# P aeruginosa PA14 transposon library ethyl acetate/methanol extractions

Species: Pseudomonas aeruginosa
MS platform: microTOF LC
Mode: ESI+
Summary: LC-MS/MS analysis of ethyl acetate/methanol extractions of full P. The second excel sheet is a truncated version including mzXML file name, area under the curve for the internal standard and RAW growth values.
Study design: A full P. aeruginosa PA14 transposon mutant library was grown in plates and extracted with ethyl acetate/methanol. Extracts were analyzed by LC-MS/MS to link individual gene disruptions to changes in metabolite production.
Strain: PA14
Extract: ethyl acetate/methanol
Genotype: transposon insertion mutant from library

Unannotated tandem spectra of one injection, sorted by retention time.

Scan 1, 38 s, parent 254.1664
98.0612	6
122.0949	4
125.0731	15
154.0723	8
167.1160	16
168.1236	5
194.1299	9
195.1137	100
196.1167	19
212.1414	4

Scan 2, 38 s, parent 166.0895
77.0362	7
95.0475	15
103.0575	100
104.0581	8
105.0479	23
118.0697	7
119.0742	8
120.0828	58
121.0876	10
122.0363	10

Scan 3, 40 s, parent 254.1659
70.0673	5
98.0644	10
122.0910	6
125.0736	20
167.1197	17
194.1287	6
195.1149	100
196.1172	18
234.9517	7
254.1647	11

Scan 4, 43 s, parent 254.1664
98.0585	7
122.0998	7
125.0734	18
154.0706	5
167.1180	28
168.1259	4
194.1275	3
195.1141	100
196.1179	19
234.9480	7

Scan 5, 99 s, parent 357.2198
70.0672	21
86.0952	10
130.0494	26
147.0764	69
148.0833	14
183.1439	13
212.1412	11
227.1053	37
244.1292	100
245.1326	19

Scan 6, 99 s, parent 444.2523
140.0698	18
184.1091	24
185.0897	39
185.1695	12
212.1063	22
215.1383	100
217.1250	18
230.1154	55
231.1150	16
264.1347	17

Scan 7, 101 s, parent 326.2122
70.0743	15
110.0788	8
116.0710	14
126.0611	10
139.9947	7
183.1516	19
190.0322	8
213.1237	100
214.1238	15
272.1415	10

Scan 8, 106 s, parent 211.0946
110.0742	30
141.0675	12
147.0883	11
156.0726	13
168.0703	100
169.0732	13
182.0904	16
183.0917	39
184.0978	24
196.0611	55

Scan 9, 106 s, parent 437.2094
84.0471	11
93.0464	12
110.0721	11
136.0764	22
203.1053	100
207.1132	46
211.1375	10
215.1504	11
220.1530	10
230.1334	16

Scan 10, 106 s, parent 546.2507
70.0690	12
157.0975	22
185.0892	45
187.1086	27
215.1347	19
217.0762	10
235.0937	89
332.1450	100
333.1469	17
334.1410	9

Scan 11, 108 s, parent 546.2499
157.0926	39
185.0926	44
187.1100	41
215.1365	20
230.1103	24
235.0975	34
236.1033	13
331.1634	14
332.1455	100
333.1492	12

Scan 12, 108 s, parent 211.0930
110.0751	7
154.0714	14
168.0695	100
169.0692	11
181.0814	10
183.0920	35
184.0958	8
193.0638	8
196.0648	57
197.0675	9

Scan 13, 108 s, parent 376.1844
135.0929	34
181.0909	48
199.0758	17
201.1273	26
217.0820	34
229.1564	39
239.1403	32
241.0752	16
247.1299	33
312.1945	100

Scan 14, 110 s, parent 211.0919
110.0715	6
166.0603	4
168.0678	58
169.0751	6
182.0904	4
183.0922	29
184.0935	5
196.0639	43
197.0689	6
211.0881	100

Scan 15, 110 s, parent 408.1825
70.0317	13
70.0660	10
136.0784	28
147.0461	8
148.0564	17
213.1267	26
216.0960	11
245.1149	100
246.1228	15
248.0927	11

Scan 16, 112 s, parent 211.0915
110.0708	6
167.0637	4
168.0683	100
169.0712	12
182.0825	5
183.0923	54
184.0930	7
192.0663	4
196.0629	62
197.0687	10

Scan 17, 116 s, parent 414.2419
70.0666	11
86.0955	9
130.0528	9
143.1183	12
147.0758	47
213.1247	27
214.1299	5
227.1003	16
244.1296	100
245.1371	13

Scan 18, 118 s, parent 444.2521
70.0673	7
130.0561	7
147.0784	27
173.1287	32
201.1203	10
227.1063	8
229.1509	11
230.1125	14
244.1280	100
245.1177	12

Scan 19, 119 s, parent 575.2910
187.1185	23
216.0968	31
217.1326	66
218.1342	35
226.1221	42
243.1282	21
245.1299	56
246.1390	20
331.1604	65
428.2122	100

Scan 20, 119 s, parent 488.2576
70.0678	13
120.0792	20
129.0709	14
182.0415	32
183.1497	12
217.1300	18
229.1555	100
244.1309	44
245.1275	28
341.1839	36

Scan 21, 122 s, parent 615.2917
129.1011	9
209.0945	10
229.1539	20
240.1284	24
241.0773	13
247.1109	100
340.1848	7
369.1761	9
466.2189	8
615.2929	13

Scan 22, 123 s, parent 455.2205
84.0470	8
102.0571	8
169.1345	10
195.0776	9
215.1390	100
226.1514	10
245.1313	12
292.1268	8
338.1726	9
368.1111	8

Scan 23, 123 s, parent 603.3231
84.0470	9
136.0837	9
147.0782	19
169.1326	20
197.1304	29
233.1311	10
244.1313	100
245.1237	17
261.1229	17
504.2393	10

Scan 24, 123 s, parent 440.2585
167.0816	28
183.1506	44
184.1107	50
195.0788	35
196.0652	54
211.1420	58
212.1021	100
213.0937	48
229.1619	65
327.1603	28

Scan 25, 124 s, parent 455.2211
70.0649	7
86.0988	9
167.0812	6
169.1392	7
181.0947	11
195.0712	11
213.0898	10
215.1398	100
216.1418	9
245.1145	13

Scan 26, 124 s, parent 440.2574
167.0806	29
169.1349	19
183.1512	28
184.1095	19
195.0789	19
196.0610	34
212.1038	100
213.0974	19
229.1559	39
327.1600	24

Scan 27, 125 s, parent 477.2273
197.1334	20
215.1337	35
229.1577	58
231.1573	19
237.1221	45
249.0938	18
279.1364	18
281.0724	29
378.1258	100
379.1313	19

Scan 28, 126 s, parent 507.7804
110.0732	34
155.0953	22
191.0780	23
217.1197	61
235.1139	24
252.1418	22
266.1254	37
314.1710	100
345.1716	36
474.2148	31

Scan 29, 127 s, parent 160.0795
95.0526	6
105.0490	9
116.0563	4
117.0581	14
118.0695	18
132.0833	11
141.0645	5
145.0552	5
158.0702	4
160.0776	100

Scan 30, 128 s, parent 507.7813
155.0936	15
217.1207	100
235.1171	20
237.1236	16
266.1262	27
314.1725	50
328.1807	15
346.1551	16
363.1715	30
474.2098	31

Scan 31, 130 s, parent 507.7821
110.0737	29
155.0950	25
208.1097	19
217.1172	100
237.1196	19
266.1230	41
314.1721	61
345.1664	30
363.1763	34
474.2097	25

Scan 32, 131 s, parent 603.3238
136.0765	7
147.0754	7
169.1344	14
197.1277	19
227.1073	6
244.1303	100
245.1245	8
261.1260	10
360.1937	10
407.1912	9

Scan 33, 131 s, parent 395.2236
70.0673	27
110.0754	72
155.0929	100
176.0834	25
217.1179	66
218.1056	19
227.0968	18
249.1007	34
266.1287	93
283.1548	18

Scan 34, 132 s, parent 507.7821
110.0731	41
155.0935	26
191.0814	28
217.1193	100
266.1271	35
314.1714	77
345.1653	25
346.1537	23
363.1787	43
474.2110	36

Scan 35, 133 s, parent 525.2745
147.0787	25
217.1161	8
227.1024	24
244.1319	100
245.1310	17
282.1142	6
314.1742	8
384.1692	6
394.1572	6
523.2013	9

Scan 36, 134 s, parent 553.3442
147.0786	13
183.1522	9
211.1450	16
227.1055	5
244.1319	100
245.1324	8
310.2158	3

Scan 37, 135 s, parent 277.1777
70.0677	78
84.0472	45
86.1000	52
130.0518	34
147.0792	40
169.1328	31
183.1515	100
211.1474	80
212.1434	27
227.1075	39

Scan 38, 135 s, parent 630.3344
129.1034	6
147.0779	12
222.1261	5
227.1093	6
240.1374	10
244.1302	100
245.1295	13
369.1970	8
387.2098	12
391.2005	10

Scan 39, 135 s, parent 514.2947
155.0836	48
187.0739	17
197.1278	21
243.1356	27
244.1351	16
261.1505	18
284.1264	100
302.1386	34
318.1706	16
415.2174	95

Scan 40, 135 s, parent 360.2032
86.0962	8
104.0565	9
181.0968	10
183.1418	13
198.1078	6
199.1094	12
201.1058	8
229.1555	100
230.1620	8
247.1177	15

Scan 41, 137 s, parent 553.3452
147.0780	12
183.1496	11
211.1452	16
227.1035	4
244.1318	100
245.1315	7
310.2123	3

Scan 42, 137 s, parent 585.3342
198.1238	28
211.1465	50
226.1209	100
241.0843	33
339.2016	48
355.1593	62
357.1756	22
455.2101	23
468.2481	24
472.2406	65

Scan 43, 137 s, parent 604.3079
136.0777	40
169.1345	56
197.1273	55
227.1033	71
233.1299	59
261.1246	100
326.1707	85
360.1915	45
441.2354	24
489.2342	60

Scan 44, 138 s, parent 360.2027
70.0655	10
94.0699	5
104.0517	12
142.0916	5
212.1507	6
218.1470	9
229.1568	100
230.1598	13
247.1176	6
264.1395	8

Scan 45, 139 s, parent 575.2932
120.0814	15
198.1233	23
217.1355	100
226.1198	38
234.1102	26
245.1291	50
331.1663	51
332.1658	14
428.2132	85
429.2181	16

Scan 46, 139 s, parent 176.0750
92.0670	5
130.0674	27
131.0694	8
134.0675	7
158.0623	22
159.0698	100
160.0747	16
161.0470	5
162.0567	4
174.0911	5

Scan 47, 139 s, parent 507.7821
183.1482	20
217.1210	100
218.1231	30
226.1250	22
266.1255	32
314.1710	68
327.1526	17
345.1646	21
363.1727	27
491.2375	17

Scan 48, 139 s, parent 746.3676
217.1324	74
244.1642	100
245.1685	24
259.0742	31
296.1284	13
328.1373	17
488.2942	23
682.3534	26
683.3625	12
746.3607	59

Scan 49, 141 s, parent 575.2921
120.0830	25
217.1342	59
226.1223	42
234.1094	21
245.1264	42
314.1411	30
331.1620	39
342.1867	14
428.2137	100
575.2889	15

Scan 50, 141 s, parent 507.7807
174.1164	23
181.0991	34
217.1189	100
237.1229	29
266.1251	37
300.1354	28
314.1696	44
346.1608	31
363.1877	32
474.1975	30

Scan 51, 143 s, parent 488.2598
120.0825	44
136.0785	17
211.1470	25
217.1340	56
227.0983	19
244.1303	100
245.1327	52
261.1212	15
279.1405	27
341.1842	95

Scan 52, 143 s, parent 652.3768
208.1092	8
217.1166	40
226.1190	8
296.1581	10
314.1733	100
315.1764	7
322.1758	20
339.2016	19
419.2277	8
634.3445	9

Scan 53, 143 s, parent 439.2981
126.0542	10
183.1507	82
184.1478	13
195.1218	14
211.1475	59
213.1190	9
229.1542	100
324.2309	8
326.0912	11
326.2065	52

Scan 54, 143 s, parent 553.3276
183.1550	23
197.1276	27
211.1451	38
212.1009	43
213.1198	20
229.1563	100
230.1213	45
244.1282	82
309.1416	36
325.1879	25

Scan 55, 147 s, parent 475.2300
70.0673	6
126.0552	4
153.0650	4
171.0778	25
219.0821	13
229.1569	100
230.1613	18
231.1636	4
245.1324	5

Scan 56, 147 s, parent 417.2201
70.0661	10
110.0789	9
116.0725	21
120.0825	13
127.0871	58
155.0820	100
217.1394	40
263.1382	16
274.1522	11
302.1500	12

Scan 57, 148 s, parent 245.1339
104.0646	7
120.0819	23
142.0611	7
148.0718	7
153.0657	15
154.0730	100
155.0763	10
172.1098	12
190.1465	7
228.1017	7

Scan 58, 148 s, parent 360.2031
70.0673	15
86.0968	13
104.0564	14
157.1336	10
212.0950	16
217.1323	19
229.1586	100
230.1523	13
246.1387	10
263.1388	14

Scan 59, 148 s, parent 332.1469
203.0701	12
204.0698	21
205.0760	16
231.0849	22
245.1092	100
246.1208	12
268.1423	21
288.1498	42
289.1512	18
314.1303	23

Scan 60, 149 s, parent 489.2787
136.0764	55
183.1490	60
211.1440	72
233.1293	100
234.1335	14
261.1241	58
263.1364	22
279.1343	40
374.2047	17
376.1797	17

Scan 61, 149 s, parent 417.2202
120.0829	13
127.0882	39
128.0884	12
155.0820	100
156.0861	12
217.1306	10
263.1374	12
264.1403	8
289.0063	7
360.1863	8

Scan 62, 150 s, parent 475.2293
70.0690	15
141.1281	8
171.0753	25
217.1373	19
219.0819	26
229.1561	100
230.1646	28
245.1495	10
332.1632	9
407.6676	13

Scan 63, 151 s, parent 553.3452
183.1500	14
211.1450	18
212.1041	55
229.1566	100
230.1573	13
308.1599	9
309.1461	23
325.1884	23
343.1980	11
440.2515	24

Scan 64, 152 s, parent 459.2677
70.0673	8
98.0611	6
169.1355	24
170.1358	5
195.1117	7
197.1268	18
263.1395	100
264.1481	7
360.1907	63
361.1954	10

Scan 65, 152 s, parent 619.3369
147.1160	19
201.1040	16
217.1254	23
226.1524	22
229.1062	20
244.1665	100
245.1650	16
376.1701	49
391.2339	22
619.3294	40

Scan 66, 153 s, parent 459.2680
70.0670	6
126.0625	5
169.1346	31
195.1138	5
197.1277	21
229.1572	4
263.1399	100
264.1428	9
360.1923	67
361.1995	12

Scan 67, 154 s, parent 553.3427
183.1476	38
211.1457	33
212.1063	26
229.1575	100
230.1548	18
244.1314	32
309.1507	32
326.2028	23
343.2021	19
440.2438	19

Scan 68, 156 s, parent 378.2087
70.0678	35
86.0974	57
120.0778	30
157.0648	41
167.0811	68
183.1477	37
184.1077	35
203.0652	39
212.1061	72
229.1548	100

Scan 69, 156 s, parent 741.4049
155.0840	36
183.1528	37
230.1135	100
252.1320	26
302.1467	24
337.2262	32
365.2131	43
484.2907	39
512.2834	60
741.3947	72

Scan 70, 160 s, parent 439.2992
70.0673	8
86.0982	12
116.0731	11
183.1509	90
184.1533	8
211.1464	100
212.1472	12
229.1555	23
324.2299	6
326.2100	15

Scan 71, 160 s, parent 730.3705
147.1145	12
217.1353	24
218.1417	6
226.1554	10
244.1657	100
245.1615	9
340.1310	16
487.2075	6
488.2823	8
730.3601	31

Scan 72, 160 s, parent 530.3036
120.0843	6
127.0871	12
155.0840	24
217.1310	12
229.1542	100
245.1239	6
274.1538	6
286.1805	19
302.1435	9
383.2270	22

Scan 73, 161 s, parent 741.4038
155.0794	32
217.1359	21
230.1120	100
245.1331	12
337.2246	26
347.1996	14
365.2138	29
484.2820	27
512.2859	40
513.2855	16

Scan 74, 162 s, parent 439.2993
70.0696	9
86.0977	14
98.0600	7
116.0715	11
183.1499	99
184.1528	11
211.1454	100
212.1479	16
229.1556	28
326.2068	26

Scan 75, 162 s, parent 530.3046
120.0836	8
127.0864	15
155.0827	22
183.1554	5
217.1337	11
229.1556	100
230.1560	8
245.1307	6
286.1798	15
383.2283	24

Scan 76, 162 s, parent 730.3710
129.0992	8
147.1104	14
167.0837	7
217.1377	21
226.1559	7
244.1666	100
245.1674	14
340.1338	24
488.2870	8
730.3613	37

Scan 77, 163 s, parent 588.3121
197.1265	15
199.1082	54
217.1356	49
218.1433	18
227.1025	67
229.1213	31
245.1333	29
344.1806	100
345.1881	18
491.2521	22

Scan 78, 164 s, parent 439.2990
70.0669	8
86.0966	12
116.0727	11
183.1499	92
184.1526	8
211.1446	100
212.1448	7
229.1560	39
230.1608	6
326.2082	21

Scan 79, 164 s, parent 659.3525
141.1036	13
169.0981	33
199.1097	17
227.1042	45
229.1183	11
247.1305	11
316.1642	11
344.1827	100
345.1863	18
491.2489	10

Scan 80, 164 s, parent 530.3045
120.0802	10
127.0871	12
155.0799	33
217.1360	9
229.1548	100
230.1546	12
245.1241	8
284.1384	5
286.1783	31
383.2287	27

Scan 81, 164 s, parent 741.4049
155.0838	22
217.1339	24
230.1130	100
252.1365	32
285.1967	22
337.2259	33
365.2175	32
484.2949	33
512.2897	44
741.3970	47

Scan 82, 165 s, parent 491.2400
120.0808	53
181.1008	29
201.1070	44
217.1325	100
245.1261	75
263.1448	51
328.1631	33
358.1628	29
360.2043	25
376.1633	79

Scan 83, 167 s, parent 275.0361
123.0191	96
133.0470	62
137.0019	100
140.9693	85
158.0858	67
175.0849	69
184.0784	69
195.1004	73
214.0302	65
247.0396	64

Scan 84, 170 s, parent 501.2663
70.0648	33
155.0838	26
183.1515	25
184.0769	35
204.1414	25
217.1374	36
229.0936	28
230.1123	100
261.1241	35
337.2221	36

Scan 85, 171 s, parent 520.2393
272.1406	25
301.1371	25
346.1670	17
394.1972	54
394.6926	26
405.6627	18
431.2021	21
475.7282	100
476.2257	27
512.2295	19

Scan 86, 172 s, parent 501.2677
70.0656	22
155.0813	27
183.1482	36
213.0884	33
217.1319	16
230.1135	100
233.1256	28
252.1364	21
261.1248	17
337.2224	32

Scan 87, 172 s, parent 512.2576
70.0690	22
136.0753	100
137.0765	27
217.1325	52
218.1389	20
230.1100	38
233.1318	36
312.1901	17
319.1548	25
502.2559	22

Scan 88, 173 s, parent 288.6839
70.0723	16
95.0616	15
110.0733	100
152.1010	11
173.1169	11
178.1339	58
187.1002	11
223.1545	100
224.1566	13
251.1584	13

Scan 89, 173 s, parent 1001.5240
136.0762	23
183.1514	31
230.1166	49
245.1272	21
252.1375	26
269.1636	22
337.2234	100
365.2186	83
505.2404	21
594.3246	54

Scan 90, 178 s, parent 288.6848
84.9554	9
86.0989	8
110.0742	84
111.0777	9
116.0726	17
178.1336	100
206.1319	10
223.1557	58
224.1505	14
251.1440	15

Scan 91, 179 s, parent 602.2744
164.0803	14
167.0844	19
215.0788	14
217.1348	100
227.1021	16
245.1278	29
249.1745	10
257.0949	13
340.1308	24
341.1352	15

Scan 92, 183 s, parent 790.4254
136.0779	11
155.0823	20
229.1555	55
230.1643	16
233.1281	31
261.1249	23
286.1784	45
383.2292	100
384.2330	17
790.4163	20

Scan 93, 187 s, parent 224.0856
152.0540	5
153.0475	6
170.0585	5
179.0618	100
180.0626	22
181.0735	6
197.0756	5
207.0586	34
208.0555	8
224.0852	12

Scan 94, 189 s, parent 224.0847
153.0616	12
167.1643	14
171.0517	12
178.0281	18
179.0615	100
180.0706	11
181.0727	12
182.0776	13
207.0572	88
224.0861	10

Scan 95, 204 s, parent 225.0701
152.0519	9
153.0475	12
170.0624	6
171.0561	5
179.0603	100
180.0594	14
197.0721	13
207.0573	33
208.0613	3
225.0671	14

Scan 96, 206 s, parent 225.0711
152.0501	9
153.0471	4
179.0614	100
180.0653	14
197.0729	11
207.0562	36
208.0597	4

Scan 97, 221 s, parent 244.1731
159.0685	75
159.9665	9
160.0737	36
162.0613	9
172.0767	40
173.0748	23
184.0748	24
185.0798	19
242.1507	22
244.1697	100

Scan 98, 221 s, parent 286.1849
126.9788	13
156.0806	14
159.0670	28
160.0794	18
172.0756	25
176.0681	12
190.0321	14
198.0959	41
202.0844	14
270.1867	100

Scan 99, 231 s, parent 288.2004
159.0685	46
160.0720	12
175.0642	19
183.0674	17
184.0762	34
189.0771	15
198.0903	11
270.1836	100
271.1869	14
286.1826	38

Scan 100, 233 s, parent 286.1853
156.0803	21
159.0673	58
172.0772	38
174.0569	21
175.0653	62
184.0760	27
186.0501	28
198.0923	39
270.1875	25
286.1815	100
